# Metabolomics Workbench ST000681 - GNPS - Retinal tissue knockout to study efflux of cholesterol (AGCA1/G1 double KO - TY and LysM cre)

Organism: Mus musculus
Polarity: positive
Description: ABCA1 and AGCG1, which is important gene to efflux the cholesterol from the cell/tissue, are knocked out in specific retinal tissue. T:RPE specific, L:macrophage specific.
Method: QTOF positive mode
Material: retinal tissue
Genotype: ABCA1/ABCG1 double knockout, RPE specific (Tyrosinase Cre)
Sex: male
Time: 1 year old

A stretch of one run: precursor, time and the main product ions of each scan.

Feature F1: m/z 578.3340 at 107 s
88.1137|23.5
327.2914|10.9
435.1757|6.1
457.1473|8.1
473.2667|31.7
489.2322|10.1
492.3445|25.4
499.1976|19.9
501.1910|7.0
532.3388|100.0
548.3123|48.2
561.2991|8.3
561.3289|9.1
578.3369|45.1

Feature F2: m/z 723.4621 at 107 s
133.0865|3.3
177.1131|4.0
415.2551|29.6
614.4850|100.0
723.4658|31.5

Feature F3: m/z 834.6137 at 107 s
133.0861|3.3
177.1111|2.5
415.2536|25.2
532.3415|2.7
578.3361|2.1
597.4584|2.3
614.4837|100.0
635.3839|7.2
723.4662|78.5
834.6145|81.8

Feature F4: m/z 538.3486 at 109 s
184.0722|47.4
259.0206|5.7
339.2874|27.1
341.2664|18.5
343.1944|16.5
385.2944|100.0
445.1843|4.0
445.2323|14.3
445.2947|25.5
465.1855|5.8
480.2957|10.5
480.3381|69.1
521.2578|3.6
538.3522|58.8

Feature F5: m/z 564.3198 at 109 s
119.0867|15.9
133.0647|12.6
184.0727|95.7
259.0129|16.7
339.2909|20.5
341.2615|14.1
385.2905|82.1
413.1888|8.2
445.2225|7.8
445.2940|26.3
480.3386|85.4
538.3510|100.0
547.2669|25.5
564.3127|22.7

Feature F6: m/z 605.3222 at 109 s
59.0636|25.3
184.0743|55.7
301.1435|13.2
339.2902|22.2
343.1866|14.3
385.2940|80.9
413.2018|31.5
445.2868|38.2
480.3371|93.9
538.3523|100.0
547.2615|27.0
564.3199|54.5
564.3565|30.1
564.3843|22.0

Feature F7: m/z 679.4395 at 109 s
480.3398|3.6
538.3549|4.5
547.2649|2.0
564.3578|2.4
605.3248|4.5
635.4116|81.3
663.4636|90.9
679.4384|100.0

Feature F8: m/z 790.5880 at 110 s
133.0849|3.9
177.1124|3.1
547.3311|17.0
591.3574|4.1
635.4143|4.2
663.4669|4.8
679.4370|11.4
746.5640|100.0
790.5873|43.9

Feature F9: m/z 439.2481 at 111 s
119.0842|8.5
133.0649|15.3
135.0803|28.6
195.1218|9.7
205.1007|9.3
207.1002|12.2
220.1250|19.6
235.1667|19.7
251.0453|25.7
263.1266|11.4
349.2100|100.0
363.2522|9.1
363.2886|18.0
439.2450|63.3

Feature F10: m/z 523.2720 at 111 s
59.0632|5.2
124.9997|8.1
184.0735|100.0
258.1128|2.0
327.2890|9.0
433.2731|2.7
492.3440|21.5
510.3548|57.5
523.2726|9.3

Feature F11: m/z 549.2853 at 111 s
59.0630|25.5
104.1072|2.8
119.0859|4.4
133.0858|3.3
177.1121|3.9
327.2012|48.4
437.1913|2.8
490.2376|10.1
492.3434|5.4
509.4029|7.2
510.3533|14.4
523.2675|6.1
526.4313|100.0
532.2731|16.2

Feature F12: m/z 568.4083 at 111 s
184.0733|12.9
327.2027|2.1
492.3435|5.9
510.3556|100.0
526.4328|7.6
549.2990|24.1
568.4091|12.7

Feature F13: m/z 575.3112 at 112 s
133.0863|5.6
177.1120|5.3
327.2015|2.2
371.2275|38.2
510.3561|5.1
512.3638|5.3
553.4288|5.4
570.4568|100.0
575.3058|9.2

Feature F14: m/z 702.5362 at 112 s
89.0604|1.2
133.0858|4.8
177.1115|3.3
221.1382|1.1
301.1412|1.6
371.2276|1.0
459.2777|0.9
503.3059|16.6
570.4550|5.1
575.4138|6.7
579.2869|1.4
619.4390|19.8
685.5046|2.2
702.5343|100.0

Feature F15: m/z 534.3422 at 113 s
104.1086|2.9
119.0858|16.0
133.0656|2.7
146.9811|3.2
179.0313|2.9
327.2909|3.4
413.2638|3.6
457.2897|25.6
474.2626|7.1
475.2653|25.7
516.2796|2.7
516.3635|69.1
517.2573|21.9
534.3414|100.0

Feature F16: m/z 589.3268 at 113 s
59.0633|20.3
146.9816|2.6
327.2886|2.5
328.2940|2.3
329.2948|2.8
457.2900|16.0
474.2558|4.8
474.2819|2.5
475.2697|35.4
516.3630|39.7
517.2575|22.1
534.2700|3.3
534.3411|100.0
589.3235|90.9

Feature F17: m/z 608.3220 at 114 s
104.1081|2.3
457.2910|2.4
463.2122|3.1
475.2696|6.5
489.2290|3.1
492.2746|6.5
516.3602|6.8
517.2563|3.1
534.3409|17.0
548.3010|8.8
589.3243|28.6
591.3865|86.1
608.3228|100.0

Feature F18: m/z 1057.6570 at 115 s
473.2626|2.8
532.3370|17.0
548.3093|17.0
1041.6855|100.0
1057.6580|71.3

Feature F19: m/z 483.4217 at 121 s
89.0610|12.3
90.0642|2.5
133.0868|27.6
134.0901|8.5
177.1127|15.2
178.1161|6.8
195.1233|3.7
239.1499|3.6
283.1763|100.0
284.1799|90.6
311.2388|2.9
403.2856|4.4
420.3126|5.8
466.3831|51.0

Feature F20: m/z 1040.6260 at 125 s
492.3447|2.0
510.3555|100.0
589.3277|82.9
1040.6185|21.4

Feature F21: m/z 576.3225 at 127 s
88.1139|14.7
119.0863|5.4
263.1271|2.3
397.2006|2.3
531.2736|14.5
553.2558|100.0
576.3239|58.0

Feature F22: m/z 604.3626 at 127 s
74.0983|18.5
119.0868|3.5
263.1276|4.3
397.2031|4.8
411.1806|2.4
531.2739|27.4
553.2567|90.2
576.3250|100.0
604.3598|82.9

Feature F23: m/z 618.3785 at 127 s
88.1138|19.8
119.0872|0.5
397.2029|0.5
531.2731|4.2
553.2556|7.5
576.3246|8.5
604.3627|10.4
616.4048|1.0
618.3766|100.0

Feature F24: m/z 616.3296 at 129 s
86.0730|100.0
133.0644|10.2
213.1131|22.4
343.1740|21.9
425.3336|11.7
441.3239|20.0
453.3610|56.6
469.3535|30.0
531.2814|13.6
581.3909|15.0
581.4173|24.1
599.3179|16.9
599.4072|16.7
599.4393|11.9

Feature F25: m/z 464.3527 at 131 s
88.1138|13.1
119.0842|7.1
171.1377|37.0
195.1223|84.9
263.1275|14.3
313.2085|9.0
314.2110|29.6
331.2177|7.5
332.2245|20.5
377.3265|100.0
394.3534|63.1
397.2041|60.7
397.2993|5.1
397.3208|4.8

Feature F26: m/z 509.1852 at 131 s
171.1391|51.0
195.1224|53.4
263.1288|9.9
313.2013|7.9
314.2073|28.6
331.2163|10.3
332.2196|20.1
377.3258|100.0
394.3539|51.6
397.2004|58.5
453.1210|16.4
464.3157|29.7
464.3503|29.1
464.4293|19.9

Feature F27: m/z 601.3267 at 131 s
71.0619|52.5
171.1387|6.9
195.1215|10.9
263.1258|5.9
314.2096|5.8
321.0259|5.3
377.3256|28.6
394.3547|18.8
397.2024|20.2
453.1220|6.6
464.3077|8.6
509.1971|72.3
509.3446|5.3
601.3244|100.0

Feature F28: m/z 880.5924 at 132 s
350.3271|3.0
503.3009|19.5
531.2737|26.0
548.2977|12.3
677.4821|5.7
699.5292|2.1
716.5521|100.0
880.5935|4.7

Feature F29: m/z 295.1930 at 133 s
56.9686|20.0
71.9544|3.6
72.9595|5.2
86.9764|6.9
119.0196|4.7
119.0815|6.0
123.1232|3.4
133.0634|31.5
147.1208|3.3
149.0257|6.4
162.0996|7.4
179.1028|3.3
189.1303|6.7
295.1938|100.0

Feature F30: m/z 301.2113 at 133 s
133.0661|1.5
295.0895|1.2
295.1221|1.8
295.1977|8.0
295.2953|1.2
301.2122|100.0

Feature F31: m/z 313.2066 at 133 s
91.0561|10.4
149.0240|15.7
205.0886|4.4
301.1425|100.0
301.2131|63.8
313.2063|29.8

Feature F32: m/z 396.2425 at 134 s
287.2364|2.0
295.1947|13.8
313.2061|59.4
331.2162|28.4
333.3022|4.5
336.2174|3.5
350.3241|3.5
355.2190|5.5
373.2301|4.5
379.2859|2.2
386.4016|100.0

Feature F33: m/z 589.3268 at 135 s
59.0638|13.3
311.2565|0.7
428.3759|8.6
531.2753|1.3
587.4526|1.2
589.3287|100.0

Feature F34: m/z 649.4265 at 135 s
553.2543|2.0
589.3281|98.4
589.4260|37.5
649.4232|100.0

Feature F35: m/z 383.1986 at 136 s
83.0509|2.8
119.0869|5.0
147.1172|3.1
211.0546|2.5
301.1444|2.1
301.2122|3.1
313.2046|23.1
322.2733|5.1
331.2144|13.6
355.2197|2.2
355.2827|100.0
383.2007|68.8

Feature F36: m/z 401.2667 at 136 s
147.0807|3.0
147.1176|3.7
211.0523|3.7
283.1482|2.5
301.2124|4.7
313.2059|10.6
322.2756|3.6
323.1751|2.9
331.2193|8.0
355.2195|2.5
355.2813|72.8
383.2000|100.0
383.3324|16.5
401.2641|43.5

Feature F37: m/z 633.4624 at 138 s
133.0870|1.9
177.1126|1.9
355.2839|2.0
415.2552|19.0
573.3500|3.2
573.4157|30.0
591.4271|4.5
611.4741|2.5
628.5005|75.9
633.4545|100.0

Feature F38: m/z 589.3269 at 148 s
59.0631|21.1
203.1455|0.8
204.1478|0.6
219.1742|25.9
220.1779|17.9
371.2287|1.4
531.2698|1.5
567.4462|1.5
583.3859|8.8
584.3882|26.6
584.4700|7.4
587.4674|0.6
589.3265|100.0

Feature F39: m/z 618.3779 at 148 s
88.1133|8.6
219.1742|5.9
220.1805|4.1
531.2732|2.0
583.3846|5.1
584.3878|14.7
584.4702|3.7
589.3278|100.0
589.4338|4.0
618.3770|14.6

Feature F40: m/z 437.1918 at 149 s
292.9833|12.6
335.2065|8.1
336.1956|7.1
341.0972|49.4
341.2610|10.2
352.2463|21.2
352.3028|17.1
352.3216|8.3
358.2961|5.2
358.3475|9.1
358.3714|89.3
377.1409|4.3
395.1426|16.4
437.1918|100.0

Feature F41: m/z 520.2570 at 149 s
133.0858|8.6
151.0967|2.3
177.1120|6.4
195.1222|4.3
239.1496|100.0
321.0290|2.3
377.0904|9.3
433.1565|5.6
435.3660|47.6
437.1984|3.4
452.3948|88.6
503.2349|9.1
520.2643|4.9

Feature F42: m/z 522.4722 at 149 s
88.1141|4.1
177.1125|4.4
239.1474|78.6
321.0275|6.6
377.0937|22.0
433.1492|6.4
435.3693|46.9
437.1877|3.1
452.3965|100.0
503.2195|6.1
503.2422|10.6
520.2688|9.5
520.3387|4.1
520.3670|8.8

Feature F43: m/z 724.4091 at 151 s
88.1136|16.3
695.3597|33.2
722.1072|0.9
724.4107|100.0

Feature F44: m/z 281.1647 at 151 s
121.0311|7.5
122.0331|5.2
123.0327|4.9
149.0229|100.0
149.1318|4.5
150.0260|82.5
151.0289|74.8
179.1091|5.6
207.0908|9.6
213.1627|5.8
220.1240|7.8
235.1710|30.6
269.2289|32.1
281.1663|10.2

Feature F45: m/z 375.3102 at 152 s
149.0230|72.8
150.0253|55.6
151.0283|81.2
206.0892|23.2
220.1210|19.6
235.1504|24.5
239.2350|18.9
269.2231|31.4
269.2390|13.3
281.1655|17.8
313.2784|26.0
331.2129|61.7
331.3332|22.6
357.2994|100.0

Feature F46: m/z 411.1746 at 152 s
133.0666|28.6
149.0223|29.8
150.0262|34.4
151.0302|26.0
235.1445|13.0
235.1715|13.5
269.2298|37.8
300.2614|12.5
328.2343|14.3
331.2141|19.4
357.3002|92.0
375.2296|15.3
375.3130|28.3
411.1781|100.0

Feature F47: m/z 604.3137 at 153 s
457.3503|100.0
473.2735|2.1
473.3233|18.4
604.3186|21.6

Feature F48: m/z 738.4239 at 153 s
102.0906|2.5
102.1284|17.4
457.3498|20.4
473.3225|4.0
581.2427|6.0
604.3176|8.7
637.3062|15.7
675.2634|100.0
738.4196|75.9

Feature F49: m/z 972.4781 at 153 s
581.2429|12.1
582.2477|2.1
637.3054|100.0
638.3120|21.1
654.3329|38.5
655.3381|7.3
675.2646|7.4
738.4201|8.3
972.4800|15.0

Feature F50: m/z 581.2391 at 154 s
195.1229|3.7
337.0235|6.2
391.3409|10.6
393.0880|5.9
408.3679|6.6
413.3245|53.5
469.1186|2.8
525.1780|19.8
569.2306|54.6
581.2415|100.0

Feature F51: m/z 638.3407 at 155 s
337.0234|7.1
338.0273|3.1
393.0879|6.5
394.0898|4.6
413.3251|5.0
469.1192|3.0
470.1214|3.8
525.1806|11.9
526.1849|23.3
569.2319|6.8
581.2433|37.1
582.2462|100.0
621.3097|8.8
636.2809|2.2

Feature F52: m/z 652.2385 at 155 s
337.0239|10.6
338.0279|5.3
393.0859|8.8
394.0895|7.5
469.1188|3.5
470.1240|5.0
525.1817|11.1
526.1853|31.3
581.2415|14.5
582.2477|89.2
621.3123|5.3
635.2942|3.0
638.3105|100.0

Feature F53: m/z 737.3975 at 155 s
101.1104|4.7
393.0911|4.9
394.0895|4.2
525.1662|3.3
525.1936|4.5
526.1838|19.0
581.2440|13.6
582.2466|73.8
635.2902|7.9
637.3091|12.7
638.3052|100.0
652.3141|4.4
682.3644|68.9
737.4058|13.9

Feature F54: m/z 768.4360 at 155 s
132.1161|4.5
132.1383|67.1
337.0236|4.7
525.1835|11.9
526.1851|25.0
581.2394|18.9
582.2428|74.5
635.2722|7.1
635.2969|5.6
637.3209|8.9
638.3107|100.0
682.3586|73.3
737.3609|6.4
737.4059|28.2

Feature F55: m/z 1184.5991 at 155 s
119.0861|2.1
397.2014|5.3
411.1808|2.6
531.2737|100.0
548.3008|19.0
637.3047|3.4
1078.5717|8.1
1184.5977|48.4

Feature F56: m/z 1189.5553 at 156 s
397.2026|6.8
411.1804|3.9
531.2745|100.0
548.3002|8.7
553.2556|86.0
637.3000|8.0
1078.5742|2.8
1184.6018|46.5
1189.5562|76.6

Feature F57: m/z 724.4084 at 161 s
88.1140|16.5
695.3597|26.0
722.1003|0.7
724.4103|100.0

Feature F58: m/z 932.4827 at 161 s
279.1595|2.3
581.2385|8.0
637.3062|100.0
654.3325|56.2
695.3566|3.0
724.4118|83.7
932.4799|12.8

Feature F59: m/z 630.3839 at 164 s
100.1135|4.0
119.0863|10.1
133.0658|3.5
263.1300|8.7
307.1189|4.0
369.2997|21.7
397.2024|12.0
411.1771|6.5
467.3770|2.3
531.2754|100.0
559.2968|2.4
576.3341|57.5
576.4321|4.1
630.3803|58.9

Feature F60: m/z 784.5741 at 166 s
309.2786|5.3
419.1885|3.6
531.2809|3.7
553.2581|100.0
601.3283|2.7
619.3801|21.5
784.5746|17.5
